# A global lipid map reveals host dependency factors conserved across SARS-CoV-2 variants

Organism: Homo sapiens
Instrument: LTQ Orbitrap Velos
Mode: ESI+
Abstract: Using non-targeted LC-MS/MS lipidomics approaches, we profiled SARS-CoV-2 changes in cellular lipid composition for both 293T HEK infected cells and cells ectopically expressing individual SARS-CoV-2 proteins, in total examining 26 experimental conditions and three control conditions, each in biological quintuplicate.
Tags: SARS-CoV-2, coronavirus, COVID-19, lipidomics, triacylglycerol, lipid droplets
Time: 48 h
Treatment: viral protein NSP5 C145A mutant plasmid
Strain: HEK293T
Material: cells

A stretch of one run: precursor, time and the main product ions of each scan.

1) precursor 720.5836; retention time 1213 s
184.0741 100
185.0776 27
186.0785 10

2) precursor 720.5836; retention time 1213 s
184.0508 100
185.0764 28
186.0904 11
720.5914 6

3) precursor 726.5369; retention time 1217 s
361.2980 21
362.3516 34
363.3609 27
364.3278 74
365.3269 100
366.3178 55
585.6014 4
683.6899 4
708.5742 44

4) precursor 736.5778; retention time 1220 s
184.0740 100
185.0775 24
186.0783 10

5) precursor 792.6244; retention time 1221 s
184.0381 13
605.5836 5
606.6423 6
607.6458 34
650.6245 4
651.5710 100
732.5079 4
733.4836 18
734.5800 63
774.6270 5

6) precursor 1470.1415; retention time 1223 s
734.6346 75
735.6434 100
736.6199 48
748.6549 9
749.6422 14
750.6174 8
918.6534 8
919.7156 3
1411.2002 5

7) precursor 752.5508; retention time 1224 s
266.2932 3
267.3228 3
361.3603 7
362.3765 12
364.3172 70
365.3104 100
366.3150 42
387.3363 28
388.3280 60
389.3507 49
390.2943 29
391.3278 40
392.3034 20
611.6494 5
709.6093 5
734.6135 49

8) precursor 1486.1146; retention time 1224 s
726.7000 14
742.6443 42
744.8033 79
748.8112 32
750.6077 56
752.8262 13
756.7686 17
759.8993 5
768.5873 5
782.7538 24
926.6421 23
997.0392 5
1114.4081 19
1118.4827 100
1119.2416 30
1126.8235 11
1132.7537 13
1357.2877 17

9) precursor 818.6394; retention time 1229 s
184.0566 71
578.3553 9
633.6686 4
677.5593 18
758.7048 4
760.6239 100

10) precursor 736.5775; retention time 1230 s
184.0739 100
185.0775 25
186.0783 11

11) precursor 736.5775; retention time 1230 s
184.0573 100
185.0489 32
186.0296 14

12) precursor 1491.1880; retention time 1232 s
713.7216 3
730.8269 9
731.6602 60
745.7053 4
760.5890 99
761.4839 5
774.6505 12
943.0696 24
943.7399 100

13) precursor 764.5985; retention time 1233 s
184.0741 100
185.0777 43
186.0785 45
187.0818 10

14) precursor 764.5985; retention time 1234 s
184.0519 100
185.0731 50
186.0457 47
187.0956 7

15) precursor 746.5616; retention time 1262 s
176.9926 10
184.0739 100
185.0773 13
198.0896 25
265.2546 3
603.5420 5
604.5407 4
605.5434 34
746.5724 4

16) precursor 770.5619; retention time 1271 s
184.0535 13
627.6306 9
628.6430 16
629.5935 100
630.2667 3

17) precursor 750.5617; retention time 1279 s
184.1012 100
185.0913 14
186.1141 6
364.4058 5
387.3887 5
390.4081 4
392.4395 10
609.6099 6
625.5709 6
626.7314 19
663.5817 7
706.6063 14
707.6167 18

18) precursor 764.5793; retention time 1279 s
184.0449 3
280.2718 4
378.2728 100
387.3055 58
404.3298 13
746.5739 18

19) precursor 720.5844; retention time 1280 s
184.1168 100
185.1001 26
186.1218 11
479.4870 4
480.5550 5

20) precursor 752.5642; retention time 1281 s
363.3613 36
364.3200 99
389.3573 63
390.3305 100
611.5839 37
709.6157 3
734.6241 27

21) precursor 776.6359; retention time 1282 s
184.0292 100
185.0199 26
186.0270 9
385.2850 9
392.2650 22
652.6672 6
732.5737 5
733.6446 10
758.5897 6
776.6281 13

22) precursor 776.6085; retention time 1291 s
184.0300 100
185.0350 22
186.0403 6
385.2680 4
392.3072 11
732.4862 3
733.5069 4

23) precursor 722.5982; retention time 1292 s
184.0607 100
185.0634 30
186.0658 12

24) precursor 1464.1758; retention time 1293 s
719.6556 6
720.6516 100
734.6487 11
744.6272 74
758.6837 12
903.7906 5
927.6449 9
1405.2363 4

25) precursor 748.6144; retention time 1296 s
184.0408 100
185.0126 24
185.9966 8
386.2832 3
607.5026 8
625.6061 4
704.8884 4
705.5045 53

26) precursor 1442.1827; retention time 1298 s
719.9513 7
720.6962 57
721.6934 100
722.6829 45
734.7158 8
735.7252 13
736.6986 8
903.6146 4
904.7942 7
905.7405 4
1383.2220 5

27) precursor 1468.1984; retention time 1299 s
720.6190 59
721.6220 84
722.6335 47
734.6982 9
735.7247 14
736.7158 5
746.6813 54
747.6708 100
748.6478 51
760.6121 9
761.6801 15
762.6644 8
903.7864 4
904.7505 7
905.7417 4
930.6278 4
931.6422 6
1409.3933 5

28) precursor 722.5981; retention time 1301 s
184.0740 100
185.0776 28
186.0784 12

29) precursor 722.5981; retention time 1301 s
184.0388 100
185.0545 30
186.0576 13

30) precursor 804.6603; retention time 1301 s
120.9661 18
146.9821 12
164.0081 22
184.0740 100
185.0768 32
186.0784 21
355.3223 10
386.2771 19
387.2819 10
392.3744 7
464.3492 7
572.5536 7
641.5493 21
651.0910 7
663.5319 62
676.3920 9
745.5095 12
761.5162 12

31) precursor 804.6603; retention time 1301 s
184.0777 9
385.2975 15
386.3418 10
387.4142 10
414.3705 7
418.3902 18
419.3360 62
420.3974 40
464.4365 12
605.6013 34
619.5999 64
663.6105 100
744.6693 7
745.5707 51
746.6507 64
761.5301 88
762.6613 11
786.5095 19

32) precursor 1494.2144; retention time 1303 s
746.6227 64
747.6292 100
748.5996 43
760.6013 10
761.6417 14
762.6002 8
929.7236 5
930.6700 9
931.7416 4
1435.2163 6

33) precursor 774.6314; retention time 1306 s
184.0451 100
185.0455 16
186.0642 5
731.5348 18

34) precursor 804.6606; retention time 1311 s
292.3011 5
390.2719 100
415.3311 56
523.3319 3
619.6486 3
663.5444 10
786.5770 13

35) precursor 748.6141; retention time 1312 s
184.0739 100
185.0775 25
186.0783 10

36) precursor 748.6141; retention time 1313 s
184.0928 100
185.0791 26
186.1114 10

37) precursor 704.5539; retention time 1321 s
339.3544 3
340.3466 5
364.3197 10
365.3148 15
366.3490 8
392.3139 3
393.3482 5
394.3973 3
563.6184 100
686.6450 6

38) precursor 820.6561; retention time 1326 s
184.1446 9
635.7687 14
679.6751 13
760.8484 10
761.6663 33
762.6602 100
776.6000 4
777.5337 3
802.7101 4

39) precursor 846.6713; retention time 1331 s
184.0627 7
661.6440 68
705.6215 16
788.6425 100

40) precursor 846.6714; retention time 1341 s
661.6613 100
705.6801 20
787.7918 4
788.6972 18

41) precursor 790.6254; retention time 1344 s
184.0503 100
185.0641 20
186.0512 5
506.3733 7
747.6802 6

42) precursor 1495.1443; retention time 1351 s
605.5216 54
606.5572 52
607.6592 100
725.7807 5
735.6401 13
747.9171 22
748.6110 20
775.6559 5
790.4968 23

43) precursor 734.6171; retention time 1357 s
184.0184 16
494.3779 5
537.5728 5
555.4920 6
593.5591 100
614.6135 5
636.6313 18

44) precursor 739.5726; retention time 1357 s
164.0779 5
265.2992 12
400.4741 9
483.4232 6
558.7135 48
559.6735 32
560.7018 8
576.6906 18
577.6683 13
695.6043 100
696.6254 76

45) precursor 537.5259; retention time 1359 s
113.1208 14
137.1456 10
151.1608 6
169.1264 20
179.1931 4
225.1982 39
239.2265 22
263.3131 30
281.2890 100
282.2736 9
297.3579 34
504.2713 3
518.5936 3
519.7553 7

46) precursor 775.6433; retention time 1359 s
120.9669 4
146.9822 4
184.0740 100
185.0775 16
186.0788 5
634.5773 9
650.5929 4
651.5884 10
677.5542 5

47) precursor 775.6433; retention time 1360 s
184.0493 37
185.1156 6
386.4108 7
393.4671 4
483.3859 4
613.5760 6
632.6165 15
633.6494 24
634.6187 100
650.5621 21
651.6439 34
655.6707 5
677.5720 38
716.7555 17
717.6996 34
732.6639 4
733.6124 12
757.6664 4

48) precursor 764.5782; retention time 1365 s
120.9666 12
164.0089 17
184.0740 14
185.0775 4
250.2538 11
262.2539 100
264.2696 6
279.2692 5
280.2646 11
481.2691 4
586.5944 4
601.5576 4
623.5400 7
721.5165 13

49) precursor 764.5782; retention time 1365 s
183.9840 6
262.2228 56
264.2775 4
386.2407 5
572.5956 4
584.5396 87
586.6069 14
601.6276 3
602.6058 29
623.5251 9
639.6035 13
640.6144 6
641.6146 5
720.8797 8
721.5408 100

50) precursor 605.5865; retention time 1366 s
247.2639 3
265.2149 8
267.3068 4
299.2637 87
341.3337 23
346.3433 76
569.6363 9
570.5806 100
571.2161 3
587.9045 10
588.5780 74

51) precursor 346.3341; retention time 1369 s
81.0894 9
83.1151 5
95.1218 10
97.0938 13
107.1096 6
110.1158 5
111.1463 6
112.1490 5
114.1487 4
121.1329 21
123.1014 6
135.0765 25
150.1943 5
163.2141 7
254.3180 58
271.3089 19
272.3321 100
328.3651 4

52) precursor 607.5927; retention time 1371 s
95.0854 15
99.1089 4
99.9949 7
113.8672 4
213.8309 5
330.1965 5
341.2263 5
347.3391 4
422.8390 5
439.2028 14
467.2339 7
471.0399 5
495.2676 100
537.3142 14
551.3296 63
566.0704 4
572.5485 5

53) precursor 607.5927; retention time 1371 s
265.0163 3
299.3728 16
300.3391 38
341.3978 4
342.3470 4
346.3938 20
347.4188 21
348.4185 25
495.3500 12
537.3116 14
550.7473 11
551.3970 100
571.7994 10
572.6089 100
589.6655 20
590.6291 91

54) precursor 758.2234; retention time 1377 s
91.0577 10
149.0455 43
167.0561 26
184.0739 7
221.0853 26
225.0438 31
239.0960 27
281.0521 35
285.0109 12
299.0629 100
341.0189 21
344.9777 17
355.0713 40
359.0298 76
415.0383 47
429.0903 16
475.0055 7
503.1094 4

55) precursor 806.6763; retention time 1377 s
386.3634 4
392.3371 100
415.3625 60
418.3692 6
420.3607 8
421.3490 17
422.3606 6
497.3417 9
665.6099 8
788.6765 17

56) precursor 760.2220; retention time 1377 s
149.0455 37
167.0562 22
184.0740 100
221.0851 25
225.0437 27
239.0958 27
281.0522 28
299.0629 87
300.0637 37
301.0605 46
355.0713 31
357.0690 28
359.0296 41
360.0300 26
361.0278 36
415.0387 29
417.0360 40
431.0885 24

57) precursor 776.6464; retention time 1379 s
184.0833 100
185.0632 22
186.0826 5
414.3539 6
635.6417 10
653.7090 4
733.5788 62

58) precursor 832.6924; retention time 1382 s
415.3951 50
418.2918 100
492.4362 24
493.3731 7
495.3665 6
523.3201 16
551.4724 7
579.4551 5
647.7103 39
691.6268 76
730.6333 5
731.6008 14
772.6000 22
773.5900 16
774.6949 40
788.6005 15
789.5549 12
814.5706 16

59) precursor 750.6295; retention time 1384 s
184.0741 100
185.0777 25
186.0786 10
750.6386 4

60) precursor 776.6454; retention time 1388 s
184.0669 100
185.0974 20
186.0764 6

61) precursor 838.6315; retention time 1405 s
146.9826 100
467.2560 4
633.5851 43
653.6075 8
654.6105 32
655.5640 58
778.6037 12
779.5585 19
838.6351 8

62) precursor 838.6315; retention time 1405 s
655.6718 15
777.8257 6
778.8726 38
779.8741 100

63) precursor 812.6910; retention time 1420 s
120.9660 7
146.9822 14
184.0740 100
207.9991 32
222.9175 4
248.1553 4
264.2698 14
265.2733 13
280.1818 4
350.8432 4
407.4828 5
605.5571 7
607.5734 8
720.5996 7
753.5644 8
766.6952 4
767.6053 5
788.4672 4

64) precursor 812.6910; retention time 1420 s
184.0229 7
208.0054 3
631.6987 9
632.6497 14
650.3807 4
671.5893 17
725.6299 3
752.6055 14
753.5427 26
769.6052 3
792.9780 4
794.6259 100

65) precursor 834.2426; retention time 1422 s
149.0457 30
167.0562 17
221.0853 31
225.0438 19
239.0962 33
240.0980 10
281.0532 16
285.0119 11
299.0630 51
300.0631 23
301.0610 22
355.0715 100
356.0722 52
357.0692 63
359.0300 24
361.0269 15
415.0383 19
417.0369 17

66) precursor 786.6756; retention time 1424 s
184.0235 29
605.8323 5
606.7782 13
624.8107 4
645.7288 14
727.6567 4
768.6596 100

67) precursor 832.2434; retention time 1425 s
149.0456 16
167.0564 9
184.0743 38
185.0780 5
221.0855 24
225.0441 13
239.0963 27
281.0525 14
285.0111 10
299.0633 44
341.0196 5
355.0716 100
359.0300 22
400.9864 5
415.0388 21
418.9968 5
429.0903 12
788.5695 5

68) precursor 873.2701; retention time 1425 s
120.9664 50
146.9828 25
164.0089 86
184.0743 33
309.2811 8
590.1279 7
709.6189 36
710.6232 19
716.2364 8
731.5988 100
732.5995 62
788.5588 17
791.5743 13
813.5802 20
814.5844 19
815.5770 8
829.5718 13
830.5939 10

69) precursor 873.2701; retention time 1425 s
687.8409 6
688.7160 3
731.6765 78
732.6984 48
749.7548 7
750.7758 7
788.7550 11
790.6198 29
791.6840 12
805.8895 4
812.7102 13
813.6932 60
814.7394 39
815.8404 12
829.6152 100
830.6085 44
855.0009 9

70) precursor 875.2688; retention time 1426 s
184.1413 67
593.6584 6
679.1434 7
689.6319 58
690.8091 28
691.6882 6
692.7332 6
733.7418 14
734.6097 5
790.6621 5
814.8391 20
815.7038 100
816.7358 58
817.7029 8
830.6163 7
831.7513 25
856.5797 8
858.5258 6

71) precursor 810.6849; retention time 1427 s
120.9664 16
133.0866 7
146.9823 100
164.0087 19
184.0740 43
185.0774 6
207.9985 8
262.2538 18
264.2695 6
418.3424 10
605.5450 22
626.5858 28
627.5292 11
627.6022 64
647.5975 18
669.5797 18
750.5779 9
751.5767 50

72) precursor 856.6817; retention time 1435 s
184.0529 100
470.3577 3
672.6810 4
714.6434 14
715.6491 7
732.6469 10
733.7550 5
769.5352 14
774.6519 6
795.6022 7
796.6745 61
797.6861 32
798.6720 11
812.5928 85
813.6371 48
838.7148 7
856.6932 17

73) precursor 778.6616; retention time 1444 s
184.0219 100
184.9994 20
186.0282 5
778.6628 9

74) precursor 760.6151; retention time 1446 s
184.0273 30
364.2448 24
365.2684 29
366.3018 16
367.3670 19
368.3358 33
369.3306 22
392.3248 62
393.2946 100
394.2868 53
395.3896 9
396.3558 17
397.3185 11
421.3419 12
422.3247 8
619.6918 18
741.6691 8
742.6199 50
